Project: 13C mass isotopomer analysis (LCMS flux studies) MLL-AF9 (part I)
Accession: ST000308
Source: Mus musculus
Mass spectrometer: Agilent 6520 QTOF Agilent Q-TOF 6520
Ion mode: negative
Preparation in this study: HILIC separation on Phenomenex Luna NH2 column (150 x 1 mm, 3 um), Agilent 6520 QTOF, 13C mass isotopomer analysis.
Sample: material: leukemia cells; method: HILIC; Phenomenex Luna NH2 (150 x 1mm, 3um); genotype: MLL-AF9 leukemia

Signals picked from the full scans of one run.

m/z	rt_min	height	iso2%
192.957	18.88	3.3e3	-
486.973	18.88	2.2e3	-
485.969	18.88	2.2e3	-
501.264	18.88	2.0e3	-
174.989	18.88	1.9e3	-
596.843	18.88	1.5e3	-
488.270	18.88	1.3e3	-
594.844	18.89	2.1e3	-
148.862	18.91	2.4e3	-
603.903	18.91	1.3e3	-
515.283	18.94	2.5e3	-
389.121	18.94	1.6e3	-
423.092	18.94	1.3e3	-
390.128	18.94	1.3e3	-
458.217	18.94	1.2e3	-
197.806	18.96	1.7e3	-
249.036	18.98	3.4e3	-
274.051	18.98	2.6e3	-
471.255	18.98	1.3e3	-
197.808	18.99	1.5e3	-
110.898	19.01	3.6e3	-
317.095	19.01	1.4e3	-
766.105	19.03	2.2e3	-
347.091	19.04	1.7e3	-
382.548	19.04	1.4e3	-
327.029	19.08	1.6e3	-
112.896	19.09	2.4e3	-
782.038	19.09	2.1e3	-
307.077	19.09	1.6e3	-
371.537	19.09	1.6e3	-
744.085	19.11	4.0e3	-
329.095	19.11	1.6e3	-
371.533	19.11	1.5e3	-
330.079	19.11	1.4e3	-
488.273	19.13	1.3e3	-
258.763	19.13	1.3e3	-
304.062	19.19	1.4e3	-
108.901	19.21	2.4e3	-
235.178	19.28	1.2e3	-
636.244	19.31	1.4e3	-
805.985	19.34	1.5e3	-
344.030	19.34	1.4e3	-
332.695	19.36	1.5e3	-
618.235	19.38	1.7e3	-
347.089	19.39	1.6e3	-
173.957	19.43	1.9e3	-
191.019	19.43	1.3e3	-
317.096	19.44	1.4e3	-
389.121	19.46	1.3e3	-
276.931	19.48	4.2e3	20
271.157	19.49	2.0e3	-
330.077	19.56	1.4e3	-
503.268	19.59	1.9e3	-
517.264	19.64	1.4e3	-
521.982	19.66	3.6e3	-
195.809	19.69	1.6e3	-
559.937	19.69	1.5e3	-
134.896	19.74	1.9e3	-
618.235	19.76	1.5e3	-
517.270	19.78	1.3e3	-
141.016	19.79	1.4e3	-
336.898	19.81	3.6e3	-
489.273	19.81	1.9e3	-
313.909	19.81	1.8e3	-
143.107	19.81	1.3e3	-
198.954	19.83	1.8e3	-
249.035	19.88	3.3e3	-
636.245	19.88	1.7e3	-
325.031	19.93	2.7e3	-
275.936	19.94	1.3e3	-
380.905	19.98	2.9e3	-
329.091	19.98	1.7e3	-
195.032	19.98	1.3e3	-
157.122	20.03	2.0e3	-
503.272	20.04	2.3e3	-
233.923	20.06	1.3e3	-
345.088	20.08	3.0e3	-
261.055	20.08	1.3e3	-
488.270	20.09	1.4e3	-
173.956	20.11	2.2e3	-
330.078	20.14	1.3e3	-
307.079	20.16	1.8e3	-
283.262	20.16	1.3e3	-
329.093	20.19	1.7e3	-
248.043	20.19	1.3e3	-
196.900	20.23	1.4e3	-
318.887	20.23	1.4e3	-
390.131	20.23	1.2e3	-
134.893	20.24	2.1e3	-
260.918	20.26	5.2e3	-
261.054	20.26	1.3e3	-
358.154	20.31	1.6e3	-
344.029	20.34	1.3e3	-
331.917	20.39	3.0e3	-
255.231	20.39	2.1e3	-
275.935	20.39	1.5e3	-
148.860	20.48	1.3e3	-
197.805	20.49	1.5e3	-
337.897	20.49	1.3e3	-
210.931	20.51	2.4e3	-
286.911	20.54	1.4e3	-
143.106	20.54	1.3e3	-
317.095	20.56	1.3e3	-
249.035	20.58	3.0e3	-
981.019	20.58	2.0e3	-
255.232	20.59	2.0e3	-
195.811	20.61	1.4e3	-
288.066	20.63	1.2e3	-
488.273	20.66	1.3e3	-
214.913	20.71	1.9e3	-
472.250	20.76	1.5e3	-
330.084	20.76	1.3e3	-
329.091	20.76	1.3e3	-
275.932	20.78	1.6e3	-
472.246	20.78	1.5e3	-
248.970	20.79	3.5e3	-
331.104	20.81	2.0e3	-
636.244	20.83	1.5e3	-
338.895	20.83	1.3e3	-
308.074	20.93	1.2e3	-
325.029	20.94	1.7e3	-
513.294	20.96	1.7e3	-
261.060	20.98	1.4e3	-
146.866	20.99	4.2e3	-
335.901	21.03	1.5e3	-
501.264	21.03	1.4e3	-
444.239	21.04	1.3e3	-
174.955	21.08	2.4e3	-
195.812	21.08	1.3e3	-
472.247	21.11	1.7e3	-
338.897	21.13	1.3e3	-
331.099	21.14	1.7e3	-
283.262	21.14	1.3e3	-
119.032	21.24	1.8e3	-
255.231	21.24	1.7e3	-
670.221	21.29	1.4e3	-
503.273	21.34	2.0e3	-
155.945	21.36	1.3e3	-
329.093	21.38	1.3e3	-
277.928	21.44	1.3e3	-
489.269	21.46	1.4e3	-
529.286	21.48	1.5e3	-
249.035	21.51	2.3e3	-
329.090	21.53	1.5e3	-
484.877	21.54	1.4e3	-
489.274	21.54	1.3e3	-
234.924	21.56	1.7e3	-
234.921	21.63	1.6e3	-
325.026	21.63	1.4e3	-
148.862	21.64	1.8e3	-
283.262	21.66	1.4e3	-
439.874	21.73	1.6e3	-
636.244	21.74	1.3e3	-
333.914	21.76	1.4e3	-
331.097	21.78	1.4e3	-
338.894	21.78	1.4e3	-
347.087	21.83	1.4e3	-
503.272	21.84	2.0e3	-
381.904	21.84	1.8e3	-
274.051	21.88	1.5e3	-
439.870	21.89	1.6e3	-
307.078	21.93	1.8e3	-
288.906	21.93	1.3e3	-
119.034	22.03	2.1e3	-
636.243	22.18	1.6e3	-
441.870	22.26	1.9e3	-
381.907	22.26	1.5e3	-
618.232	22.29	1.5e3	-
670.221	22.33	1.3e3	-
362.893	22.36	1.5e3	-
141.014	22.36	1.3e3	-
119.033	22.38	1.6e3	-
313.907	22.39	3.6e3	-
338.894	22.39	1.8e3	-
318.886	22.49	1.7e3	-
484.878	22.49	1.6e3	-
195.809	22.49	1.3e3	-
314.904	22.53	5.8e3	-
275.933	22.56	1.9e3	-
277.930	22.56	1.7e3	-
434.891	22.63	1.9e3	-
214.912	22.64	2.8e3	-
329.920	22.68	3.7e3	-
198.952	22.69	2.5e3	-
380.903	22.71	5.3e3	-
434.894	22.73	2.1e3	-
345.088	22.79	1.4e3	-
439.874	22.81	2.3e3	-
335.903	22.86	2.2e3	-
379.907	22.91	2.6e3	-
337.896	22.98	2.6e3	-
362.892	22.98	1.5e3	-
331.917	23.09	4.2e3	-
333.914	23.11	1.3e3	-
311.910	23.19	3.5e3	-
307.076	23.21	1.4e3	-
503.269	23.23	1.3e3	-
277.933	23.34	1.4e3	-
286.910	23.49	2.7e3	-
440.870	23.53	4.4e3	-
338.895	23.68	2.2e3	-
288.908	23.73	1.6e3	-
503.273	23.78	1.4e3	-
195.808	23.79	1.3e3	-
119.033	23.84	4.2e3	-
957.971	23.84	3.2e3	-
141.015	23.84	2.0e3	-
956.978	23.84	1.8e3	-
705.993	23.84	1.7e3	-
727.995	23.84	1.3e3	-
283.263	23.86	1.6e3	-
278.927	23.91	1.5e3	-
155.945	23.94	1.9e3	-
805.986	23.96	3.3e3	-
255.231	23.96	1.9e3	-
174.953	24.03	2.9e3	-
487.275	24.26	1.3e3	-
174.952	24.38	3.1e3	-
288.911	24.39	1.3e3	-
379.907	24.41	1.9e3	-
337.896	24.49	3.0e3	-
263.003	24.54	1.5e3	-
248.972	24.64	1.3e3	-
249.036	24.66	1.5e3	-
278.928	24.69	1.3e3	-
173.956	24.71	3.5e3	-
487.279	24.73	1.3e3	-
329.091	24.74	1.4e3	-
209.932	24.84	1.4e3	-
288.908	25.03	1.7e3	-
143.106	25.04	1.2e3	-
207.067	25.08	2.0e3	-
249.038	25.29	1.3e3	-
338.895	25.36	2.3e3	-
198.954	25.38	1.8e3	-
288.911	25.44	1.4e3	-
332.914	25.49	5.1e3	-
292.889	25.49	2.2e3	-
263.002	25.51	1.5e3	-
195.808	25.59	1.3e3	-
335.900	25.69	3.0e3	-
148.862	25.91	1.3e3	-
396.863	26.06	2.4e3	21
388.131	26.07	1.4e3	-
233.923	26.09	2.5e3	-
441.870	26.09	1.4e3	-
805.986	26.12	3.6e3	-
119.033	26.12	2.5e3	-
263.006	26.14	1.8e3	-
283.261	26.14	1.4e3	-
196.901	26.19	2.1e3	-
174.954	26.21	3.3e3	-
156.943	26.21	1.8e3	-
263.004	26.22	1.8e3	-
210.930	26.26	4.6e3	-
286.910	26.26	3.8e3	-
329.092	26.26	1.3e3	-
155.945	26.27	2.1e3	-
487.280	26.27	2.0e3	-
249.035	26.31	1.5e3	-
288.908	26.32	1.7e3	-
664.317	26.34	5.9e3	57
234.921	26.34	2.8e3	-
310.901	26.34	1.7e3	-
331.097	26.34	1.4e3	-
527.269	26.36	1.5e3	-
707.353	26.39	2.9e3	-
650.286	26.39	1.4e3	-
591.239	26.39	1.3e3	-
136.935	26.41	6.0e3	-
292.890	26.41	3.2e3	-
543.279	26.41	1.3e3	-
717.350	26.42	1.4e3	-
162.837	26.44	2.3e3	-
692.334	26.44	1.7e3	-
621.286	26.44	1.7e3	-
696.323	26.44	1.4e3	-
160.840	26.46	2.8e3	-
723.354	26.46	2.1e3	-
721.344	26.46	2.0e3	-
737.348	26.46	1.8e3	-
634.272	26.46	1.7e3	-
710.335	26.46	1.7e3	-
639.283	26.46	1.4e3	-
268.155	26.47	2.7e3	-
680.317	26.47	2.6e3	-
703.339	26.47	2.4e3	-
678.311	26.47	2.1e3	-
693.338	26.47	2.0e3	-
695.329	26.47	1.9e3	-
682.318	26.47	1.7e3	-
719.354	26.47	1.6e3	-
874.396	26.47	1.4e3	-
891.409	26.47	1.3e3	-
705.345	26.49	3.0e3	-
736.351	26.49	2.2e3	-
739.357	26.49	2.1e3	-
662.328	26.49	2.0e3	-
681.336	26.49	1.9e3	-
708.348	26.49	1.7e3	-
738.347	26.49	1.7e3	-
679.329	26.49	1.7e3	-
635.343	26.49	1.6e3	-
694.334	26.49	1.5e3	-
676.327	26.49	1.3e3	-
662.320	26.51	2.3e3	-
683.330	26.51	1.5e3	-
647.334	26.51	1.4e3	-
545.280	26.51	1.3e3	-
812.393	26.51	1.3e3	-
876.390	26.51	1.3e3	-
329.230	26.51	1.3e3	-
917.426	26.51	1.2e3	-
711.337	26.52	2.1e3	-
675.339	26.52	1.7e3	-
648.303	26.52	1.6e3	-
530.291	26.52	1.5e3	-
548.130	26.52	1.4e3	-
550.128	26.52	1.3e3	-
709.351	26.54	2.2e3	-
855.427	26.54	2.0e3	-
725.350	26.54	1.8e3	-
857.415	26.54	1.7e3	-
666.319	26.54	1.6e3	-
329.149	26.54	1.6e3	-
781.384	26.54	1.3e3	-
779.388	26.54	1.3e3	-
618.331	26.54	1.2e3	-
293.175	26.56	5.4e3	-
691.343	26.56	2.8e3	-
249.037	26.56	1.9e3	-
838.419	26.56	1.8e3	-
171.138	26.56	1.7e3	-
488.268	26.56	1.7e3	-
741.356	26.56	1.4e3	-
856.416	26.56	1.3e3	-
219.844	26.56	1.2e3	-
415.174	26.57	1.6e3	-
713.339	26.57	1.6e3	-
769.367	26.57	1.6e3	87
728.349	26.57	1.4e3	-
887.400	26.57	1.3e3	74
677.337	26.59	2.0e3	-
754.373	26.59	1.8e3	-
679.340	26.59	1.8e3	-
255.231	26.59	1.7e3	-
947.439	26.59	1.4e3	-
839.415	26.61	2.2e3	-
487.647	26.61	1.7e3	-
727.356	26.61	1.6e3	-
692.344	26.61	1.5e3	-
831.374	26.61	1.3e3	-
755.371	26.62	2.6e3	-
837.423	26.62	2.5e3	-
505.272	26.62	2.1e3	-
873.408	26.62	2.0e3	-
976.307	26.62	1.2e3	-
665.330	26.64	2.1e3	-
635.353	26.64	1.7e3	-
646.311	26.64	1.5e3	-
197.807	26.66	2.9e3	-
697.345	26.66	2.8e3	-
472.247	26.66	2.7e3	-
500.656	26.66	2.5e3	-
676.335	26.66	1.4e3	-
199.804	26.66	1.4e3	-
605.335	26.66	1.4e3	-
847.394	26.66	1.3e3	-
932.435	26.66	1.3e3	-
789.355	26.66	1.3e3	-
315.254	26.67	2.5e3	-
1002.326	26.67	1.8e3	-
504.271	26.67	1.8e3	-
415.180	26.67	1.5e3	-
634.258	26.67	1.3e3	-
689.348	26.69	3.2e3	-
661.370	26.69	3.0e3	-
195.810	26.69	2.6e3	-
929.434	26.69	2.3e3	76
811.408	26.69	1.4e3	-
236.178	26.71	5.9e3	-
273.153	26.71	4.4e3	-
513.664	26.71	3.3e3	-
527.278	26.71	1.9e3	-
516.282	26.71	1.5e3	-
446.230	26.71	1.5e3	-
500.268	26.71	1.5e3	-
949.437	26.71	1.3e3	-
487.280	26.72	4.8e3	-
1028.341	26.72	3.9e3	-
1052.342	26.72	1.9e3	-
380.976	26.72	1.9e3	-
875.403	26.72	1.6e3	-
526.172	26.72	1.6e3	-
444.973	26.72	1.4e3	-
757.371	26.72	1.2e3	-
791.356	26.74	1.5e3	-
515.280	26.76	3.9e3	-
423.093	26.76	1.6e3	-
471.256	26.76	1.5e3	-
